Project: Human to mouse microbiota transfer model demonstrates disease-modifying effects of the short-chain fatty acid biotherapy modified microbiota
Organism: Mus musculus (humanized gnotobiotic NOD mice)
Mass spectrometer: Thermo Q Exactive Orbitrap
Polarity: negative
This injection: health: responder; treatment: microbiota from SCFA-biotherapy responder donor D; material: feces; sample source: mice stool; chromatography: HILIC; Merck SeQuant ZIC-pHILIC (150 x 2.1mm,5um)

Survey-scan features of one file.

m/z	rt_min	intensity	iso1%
202.0291	8.88	1.0e6	-
346.1140	8.88	4.2e5	-
213.1243	8.88	3.4e5	-
316.1035	8.88	3.1e5	-
313.1408	8.88	2.6e5	-
428.0850	8.90	1.5e6	43
113.0243	8.90	1.3e6	-
283.1416	8.90	1.0e6	-
219.0511	8.90	9.1e5	-
221.1043	8.90	7.3e5	-
99.0450	8.90	6.2e5	-
304.1515	8.90	3.6e5	-
251.1034	8.90	3.4e5	-
336.1085	8.90	2.6e5	-
170.0459	8.90	2.5e5	-
205.0715	8.91	2.4e6	-
857.1773	8.91	6.6e5	48
443.0907	8.91	5.9e5	-
421.1608	8.91	3.2e5	-
850.4176	8.91	2.7e5	-
412.1246	8.91	2.7e5	-
317.1968	8.91	2.6e5	-
281.0664	8.93	1.0e6	-
232.0284	8.93	5.0e5	-
298.1060	8.93	4.7e5	-
165.0305	8.93	4.0e5	-
222.0695	8.93	3.1e5	-
289.0929	8.94	2.7e6	13
233.0666	8.94	2.4e6	-
229.0361	8.94	1.6e6	-
255.0987	8.94	1.4e6	-
141.0557	8.94	6.5e5	-
355.1492	8.94	5.8e5	-
264.0182	8.94	4.6e5	-
376.1523	8.94	4.0e5	-
302.1246	8.94	3.0e5	-
236.0788	8.94	2.7e5	-
381.1665	8.94	2.7e5	-
166.0540	8.96	9.7e5	-
173.0819	8.96	8.3e5	-
282.1100	8.96	7.9e5	-
358.1139	8.96	4.3e5	-
437.1561	8.96	3.7e5	-
242.0129	8.96	3.4e5	-
186.0489	8.96	3.3e5	-
372.1289	8.96	2.8e5	-
155.0350	8.97	1.0e6	-
145.0658	8.97	7.8e5	-
225.1131	8.97	2.9e5	-
207.0662	8.97	2.9e5	-
167.0383	8.97	2.8e5	-
258.1551	8.97	2.6e5	-
183.0661	8.99	2.4e6	11
188.0563	8.99	1.7e6	-
109.0293	8.99	6.6e5	-
144.0301	8.99	3.9e5	-
398.1408	8.99	3.6e5	-
198.0229	8.99	3.5e5	-
325.1403	8.99	3.5e5	-
378.1656	8.99	3.0e5	-
563.1403	8.99	2.9e5	-
254.1149	8.99	2.5e5	-
177.0767	9.00	3.8e5	-
240.0991	9.00	3.3e5	-
413.5815	9.00	3.1e5	72
382.1618	9.02	1.3e6	-
232.1189	9.02	6.4e5	-
291.1083	9.02	2.5e5	-
117.0192	9.04	7.6e5	-
314.1006	9.04	4.6e5	-
339.1312	9.04	3.2e5	-
209.0820	9.05	8.4e5	-
229.0982	9.05	6.2e5	-
330.6158	9.07	1.5e6	-
261.1093	9.07	1.3e6	-
267.1098	9.07	1.0e6	-
129.0193	9.07	9.2e5	-
184.0438	9.07	6.7e5	-
151.0400	9.07	4.1e5	-
186.0406	9.07	2.5e5	-
197.0819	9.07	2.5e5	-
115.0400	9.08	6.9e5	-
557.1401	9.08	6.1e5	-
230.0291	9.08	4.2e5	-
208.9925	9.08	2.8e5	-
188.1122	9.08	2.7e5	-
174.0408	9.08	2.6e5	-
179.0564	9.08	2.5e5	-
219.7405	9.10	6.6e5	-
130.0509	9.10	5.0e5	-
262.0830	9.11	2.1e6	12
142.0509	9.11	1.0e6	-
208.0003	9.11	4.4e5	-
247.0282	9.11	3.6e5	-
150.0421	9.11	3.3e5	-
305.1164	9.11	2.8e5	-
144.0666	9.13	6.6e5	-
294.1464	9.13	4.5e5	-
256.1301	9.13	4.3e5	-
297.0364	9.13	3.6e5	-
253.0501	9.13	3.4e5	-
269.1505	9.13	3.2e5	-
258.0619	9.13	3.1e5	-
335.1248	9.13	2.9e5	-
333.0287	9.13	2.6e5	-
187.1087	9.14	2.4e6	-
222.0779	9.14	4.6e5	-
120.0454	9.14	3.7e5	-
300.1224	9.14	2.7e5	-
431.0954	9.16	8.0e5	-
254.9815	9.16	5.2e5	-
216.0599	9.16	3.0e5	-
263.0343	9.17	9.7e5	-
211.0281	9.17	7.8e5	-
292.0244	9.17	7.4e5	-
178.0179	9.17	5.5e5	-
221.0128	9.17	5.5e5	-
300.1084	9.17	3.1e5	-
391.1189	9.17	2.5e5	-
268.0592	9.19	1.4e6	-
207.0875	9.19	1.3e6	-
148.0768	9.19	8.7e5	-
156.0303	9.19	7.8e5	-
329.0668	9.19	5.6e5	-
314.1238	9.19	5.4e5	-
585.0552	9.19	5.1e5	-
366.1192	9.19	2.8e5	-
178.0872	9.19	2.8e5	-
267.1354	9.19	2.7e5	-
307.0495	9.20	1.1e6	-
205.0353	9.20	4.0e5	-
341.1339	9.20	4.0e5	-
374.1569	9.20	2.9e5	-
382.1140	9.20	2.5e5	-
248.1140	9.22	1.6e6	-
234.0628	9.22	1.5e6	-
191.0019	9.22	1.1e6	-
311.1095	9.22	4.5e5	-
284.0905	9.22	4.3e5	-
404.6959	9.22	3.4e5	-
153.0560	9.22	3.4e5	-
369.1411	9.22	2.9e5	-
288.0817	9.22	2.7e5	-
191.0559	9.23	1.3e6	-
371.2184	9.23	9.8e5	-
347.1247	9.23	6.1e5	-
291.0544	9.23	5.2e5	-
537.1241	9.25	1.3e6	32
169.0618	9.25	9.4e5	-
251.0230	9.25	4.4e5	-
268.5606	9.25	4.1e5	-
230.0889	9.25	3.9e5	-
174.0559	9.25	3.8e5	-
167.0019	9.25	3.3e5	-
390.0496	9.25	3.2e5	-
413.1082	9.25	3.0e5	-
432.0991	9.25	3.0e5	-
466.2011	9.25	2.7e5	-
280.0945	9.26	3.5e5	-
123.0325	9.26	2.7e5	-
539.1392	9.26	2.5e5	-
345.0981	9.28	1.1e6	22
303.0725	9.28	7.9e5	-
172.0457	9.28	6.3e5	-
222.9739	9.28	6.0e5	-
270.0711	9.28	5.3e5	-
344.1825	9.28	3.4e5	-
809.3946	9.28	2.5e5	-
190.0179	9.29	2.7e6	-
182.0459	9.29	1.8e6	-
404.1956	9.29	9.1e5	-
235.0701	9.29	8.1e5	-
399.0816	9.29	7.3e5	-
150.0559	9.29	6.5e5	-
239.1035	9.29	4.7e5	-
284.1260	9.29	3.2e5	-
204.0332	9.29	3.1e5	-
162.0772	9.29	2.6e5	-
238.0832	9.31	1.3e6	-
292.1403	9.31	1.0e6	-
236.1039	9.31	8.7e5	-
138.0560	9.31	6.8e5	-
369.0495	9.31	6.6e5	-
112.0403	9.31	4.6e5	-
267.0978	9.31	3.9e5	-
261.0871	9.31	2.9e5	-
134.0472	9.32	2.0e6	-
298.5711	9.32	1.6e6	-
285.0616	9.32	5.9e5	-
377.1561	9.32	4.5e5	-
403.1250	9.32	3.9e5	-
332.0982	9.32	3.8e5	-
428.1787	9.32	3.4e5	-
248.0567	9.32	3.3e5	-
282.0617	9.32	3.1e5	-
313.0536	9.32	2.7e5	-
415.1713	9.32	2.6e5	-
412.1249	9.32	2.6e5	-
306.1202	9.32	2.5e5	-
335.0608	9.34	1.2e6	-
210.0407	9.34	7.6e5	-
179.0458	9.34	5.8e5	-
208.0616	9.34	5.3e5	-
327.1677	9.34	3.3e5	-
345.1306	9.34	2.5e5	-
191.0826	9.35	4.2e5	-
530.1290	9.35	2.8e5	-
377.1032	9.35	2.7e5	-
354.1190	9.35	2.6e5	-
217.5499	9.35	2.5e5	-
598.1487	9.37	2.2e6	27
276.0736	9.37	2.0e6	-
273.0615	9.37	1.5e6	-
223.0637	9.37	8.6e5	-
268.0947	9.37	8.2e5	-
114.0559	9.37	7.7e5	-
195.0773	9.37	6.6e5	-
214.0356	9.37	4.4e5	-
407.1123	9.37	4.3e5	-
370.1139	9.37	4.2e5	-
266.1029	9.38	4.7e5	-
369.1121	9.38	4.1e5	-
154.0145	9.38	3.8e5	-
173.0931	9.38	3.7e5	-
153.0379	9.38	3.1e5	-
164.0646	9.38	2.6e5	-
110.9756	9.40	2.8e6	-
371.0770	9.40	6.5e5	-
185.1057	9.40	5.6e5	-
387.1403	9.40	4.3e5	-
199.0612	9.41	2.4e6	14
332.0776	9.41	1.4e6	20
121.0294	9.41	1.1e6	-
223.1086	9.41	9.9e5	-
267.0476	9.41	8.6e5	-
225.0404	9.41	6.6e5	-
316.0344	9.41	3.3e5	-
123.0563	9.41	3.0e5	-
121.0582	9.43	1.0e6	-
180.0335	9.43	3.7e5	-
399.5842	9.43	3.1e5	-
799.1709	9.43	2.6e5	-
413.1617	9.43	2.6e5	-
201.0227	9.43	2.6e5	-
116.0716	9.45	4.3e5	-
372.1891	9.45	4.0e5	-
195.5696	9.45	3.2e5	-
299.1249	9.45	2.9e5	-
197.0564	9.45	2.7e5	-
242.0250	9.45	2.5e5	-
225.0516	9.45	2.5e5	-
204.0512	9.46	1.4e6	-
240.0280	9.46	6.8e5	-
275.0710	9.46	5.5e5	-
404.1732	9.46	3.5e5	-
389.1091	9.46	2.8e5	-
301.1404	9.46	2.7e5	-
126.0196	9.48	1.7e6	-
159.0298	9.48	1.5e6	-
227.0229	9.48	3.4e5	-
103.0399	9.48	3.1e5	-
214.1198	9.48	2.5e5	-
213.0881	9.49	8.8e5	-
135.0451	9.49	5.3e5	-
290.0971	9.49	3.2e5	-
326.0883	9.49	2.8e5	-
386.1097	9.49	2.6e5	-
323.1373	9.51	1.4e6	22
145.0506	9.51	8.2e5	-
123.0451	9.51	6.6e5	-
222.9918	9.51	6.4e5	-
201.0515	9.51	6.0e5	-
249.0982	9.51	3.9e5	-
342.1196	9.51	3.7e5	-
163.0400	9.51	3.5e5	-
110.0246	9.51	3.0e5	-
183.0661	9.52	2.5e6	-
167.0349	9.52	7.5e5	-
306.1008	9.52	5.8e5	-
353.1717	9.52	2.9e5	-
334.1049	9.52	2.5e5	-
403.1721	9.54	1.8e6	-
164.0578	9.54	1.6e6	-
359.0979	9.54	6.6e5	-
221.0459	9.54	5.5e5	-
350.1086	9.54	5.1e5	-
262.1116	9.54	3.9e5	-
381.1309	9.54	3.8e5	-
413.5817	9.54	3.7e5	-
246.1428	9.54	2.8e5	-
246.0982	9.55	1.4e6	-
208.0284	9.55	1.3e6	-
187.0249	9.55	8.9e5	-
198.0233	9.55	6.7e5	-
392.1461	9.55	4.1e5	-
456.1766	9.55	2.7e5	-
255.0873	9.57	1.7e6	-
278.0701	9.57	1.2e6	-
356.1471	9.57	7.0e5	-
162.0231	9.57	5.1e5	-
449.1302	9.57	4.7e5	-
229.0980	9.57	3.7e5	-
125.0356	9.57	3.6e5	-
291.0723	9.57	3.3e5	-
371.0977	9.57	3.1e5	-
827.1661	9.57	3.0e5	-
336.1307	9.57	2.9e5	-
176.0564	9.58	1.4e6	-
203.1038	9.58	1.0e6	-
274.1413	9.58	5.0e5	-
266.0666	9.58	4.0e5	-
233.0125	9.58	3.7e5	-
279.1349	9.58	3.3e5	-
205.0911	9.58	3.2e5	-
479.2872	9.58	2.5e5	-
413.0804	9.60	6.9e5	-
302.0875	9.60	5.9e5	-
245.0668	9.61	1.4e6	-
175.0247	9.61	1.3e6	-
307.1297	9.61	1.0e6	-
206.0128	9.61	5.4e5	-
109.0059	9.61	5.1e5	-
273.0876	9.61	5.0e5	-
276.0505	9.61	4.7e5	-
357.1195	9.61	4.5e5	-
499.1665	9.61	4.1e5	-
139.0512	9.61	3.8e5	-
239.0673	9.61	3.6e5	-
180.9813	9.61	3.0e5	-
300.0725	9.61	2.7e5	-
133.0506	9.63	1.6e6	-
190.0720	9.63	8.3e5	-
209.0547	9.63	7.3e5	-
191.0197	9.63	5.0e5	-
238.1085	9.63	2.7e5	-
307.1033	9.63	2.6e5	-
112.0516	9.64	2.7e5	-
413.1639	9.64	2.7e5	-
191.0019	9.66	9.0e5	-
110.9579	9.66	4.4e5	-
246.0614	9.66	4.0e5	-
236.0678	9.66	3.2e5	-
176.9862	9.67	8.0e5	-
342.1670	9.67	6.8e5	-
231.1238	9.67	5.8e5	-
186.0408	9.67	3.8e5	-
271.1305	9.67	3.4e5	-
161.0649	9.69	2.9e5	-
412.0553	9.69	2.9e5	-
201.0880	9.69	2.5e5	-
245.0934	9.70	1.8e6	-
234.0983	9.70	1.1e6	-
236.0565	9.70	7.8e5	-
206.9764	9.70	4.1e5	-
173.0646	9.72	4.5e5	-
204.0307	9.72	3.9e5	-
262.0581	9.72	3.9e5	-
477.1296	9.72	3.1e5	-
252.0872	9.72	3.1e5	-
155.0543	9.72	2.9e5	-
206.9812	9.72	2.5e5	-
216.0511	9.73	1.6e6	-
220.0365	9.73	4.2e5	-
256.1188	9.73	2.6e5	-
343.1314	9.75	6.0e5	-
375.1193	9.76	5.9e5	-
220.0644	9.76	5.1e5	-
412.1243	9.76	3.2e5	-
207.0174	9.76	3.0e5	-
160.0402	9.76	2.9e5	-
189.0962	9.76	2.8e5	-
451.0659	9.78	1.4e6	16
246.0452	9.78	4.0e5	-
317.1032	9.78	2.9e5	-
300.1081	9.78	2.9e5	-
348.0921	9.78	2.5e5	-
315.1204	9.79	4.8e5	-
324.0229	9.79	3.8e5	-
271.0458	9.79	3.3e5	-
316.1034	9.79	3.2e5	-
505.7434	9.79	2.8e5	-
431.0961	9.79	2.7e5	-
200.0564	9.81	2.0e6	-
282.0289	9.81	5.6e5	-
291.1094	9.81	5.2e5	-
186.9706	9.81	3.7e5	-
408.1772	9.81	2.7e5	-
342.0782	9.81	2.5e5	-
258.0515	9.82	1.3e6	-
251.1035	9.82	8.1e5	-
196.0002	9.82	3.8e5	-
334.1141	9.82	3.2e5	-
206.1034	9.82	3.1e5	-
273.1341	9.82	3.0e5	-
220.0824	9.84	1.6e6	-
327.0721	9.84	1.1e6	-
301.0353	9.84	8.8e5	-
249.0074	9.84	5.7e5	-
149.0454	9.84	2.9e5	-
376.1233	9.84	2.6e5	-
